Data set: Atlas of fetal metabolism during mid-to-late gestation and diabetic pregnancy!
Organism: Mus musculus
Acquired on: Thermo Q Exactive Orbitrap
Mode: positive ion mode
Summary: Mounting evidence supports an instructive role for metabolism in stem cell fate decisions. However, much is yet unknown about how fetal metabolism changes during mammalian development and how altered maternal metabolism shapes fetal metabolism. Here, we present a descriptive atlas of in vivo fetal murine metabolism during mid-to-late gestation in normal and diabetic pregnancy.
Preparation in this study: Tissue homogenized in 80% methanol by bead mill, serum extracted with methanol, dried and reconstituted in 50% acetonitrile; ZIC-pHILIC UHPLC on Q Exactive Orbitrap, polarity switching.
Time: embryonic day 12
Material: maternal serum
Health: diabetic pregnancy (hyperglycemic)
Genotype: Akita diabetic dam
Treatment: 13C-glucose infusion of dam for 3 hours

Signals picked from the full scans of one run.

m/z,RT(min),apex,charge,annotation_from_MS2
280.283,1.74,5.4e5,-,
325.247,1.74,5.1e5,-,
171.101,1.74,4.3e5,-,
524.369,1.79,2.4e7,1,LPC 18:0; C26H54NO7P [M+H]+
520.338,1.79,1.5e7,1,LPC 18:2; C26H50NO7P [M+H]+
163.132,1.79,6.6e6,1,
544.338,1.79,6.5e6,1,
258.278,1.79,5.4e6,1,
401.158,1.79,2.9e6,1,
180.159,1.79,2.3e6,-,
200.200,1.79,1.5e6,-,
481.471,1.79,1.4e6,1,
454.291,1.79,1.1e6,1,
482.323,1.79,8.6e5,-,
276.231,1.79,7.1e5,-,
242.174,1.79,6.6e5,-,
564.357,1.79,6.5e5,-,
400.341,1.79,6.0e5,-,
330.262,1.79,5.9e5,-,
301.320,1.79,5.3e5,-,
292.239,1.79,4.3e5,-,
496.338,1.83,4.0e7,1,LPC 16:0; C24H50NO7P [M+H]+
282.408,1.83,2.9e6,-,
432.279,1.83,2.2e6,1,
476.305,1.83,1.5e6,-,
360.200,1.83,1.3e6,-,
171.149,1.83,1.1e6,-,
280.142,1.83,1.1e6,-,
186.148,1.83,1.0e6,-,
212.164,1.83,8.3e5,-,
283.330,1.83,8.0e5,-,
282.234,1.83,7.4e5,-,
512.522,1.83,7.4e5,-,
494.322,1.83,7.2e5,-,
510.353,1.83,5.7e5,-,
262.164,1.83,5.6e5,-,
991.669,1.83,4.5e5,-,
230.247,1.88,1.3e7,1,
388.252,1.88,3.3e6,-,
244.190,1.88,2.0e6,-,
523.357,1.88,1.2e6,-,
109.101,1.88,6.3e5,-,
226.179,1.88,6.2e5,-,
182.153,1.88,4.5e5,-,
172.133,1.93,6.8e6,1,C9H18NO2+
135.101,1.93,6.7e6,-,
344.226,1.93,5.0e6,1,
241.190,1.93,2.9e6,1,
282.148,1.93,2.2e6,-,
152.128,1.93,1.5e6,-,
229.190,1.93,1.0e6,-,
347.220,1.93,9.3e5,1,
363.215,1.93,8.5e5,-,
170.153,1.93,7.7e5,-,
410.325,1.93,7.5e5,-,
155.106,1.93,5.9e5,-,
345.205,1.93,4.7e5,-,
542.321,1.93,4.6e5,-,
300.200,1.97,6.9e6,1,
221.169,1.97,2.4e6,2,
190.143,1.97,1.3e6,-,
434.179,1.97,1.2e6,-,
283.174,1.97,8.7e5,-,
158.117,1.97,7.1e5,-,
250.164,1.97,5.4e5,-,
274.164,1.97,5.1e5,-,
230.174,1.97,4.7e5,-,
192.159,2.02,2.1e8,1,Triisopropanolamine; C9H21NO3 [M+H]+
201.159,2.02,4.0e7,1,
302.195,2.02,1.1e7,-,
195.122,2.02,6.8e6,-,
256.174,2.02,5.0e6,-,
239.148,2.02,3.1e6,-,
184.133,2.02,2.9e6,-,
174.148,2.02,2.5e6,-,
256.130,2.02,1.8e6,-,
303.190,2.02,1.0e6,-,
449.142,2.02,9.0e5,-,
88.075,2.02,8.3e5,-,
218.138,2.02,7.3e5,-,
380.255,2.02,6.6e5,-,
231.169,2.02,6.2e5,-,
285.132,2.02,6.1e5,-,
216.159,2.02,5.7e5,-,
349.236,2.02,5.5e5,-,
282.226,2.07,2.5e6,-,
282.333,2.07,1.9e6,-,
247.166,2.07,1.1e6,-,
206.138,2.07,6.0e5,-,
114.091,2.11,1.3e6,-,
187.144,2.11,9.0e5,-,
302.244,2.11,5.8e5,-,
304.260,2.16,1.8e6,1,
171.112,2.16,1.6e6,-,C8H15N2O2+
198.052,2.21,4.9e6,1,
151.096,2.21,1.4e6,-,
194.081,2.21,1.1e6,1,
168.123,2.21,9.5e5,-,
462.296,2.21,7.3e5,1,
181.025,2.26,2.9e6,-,
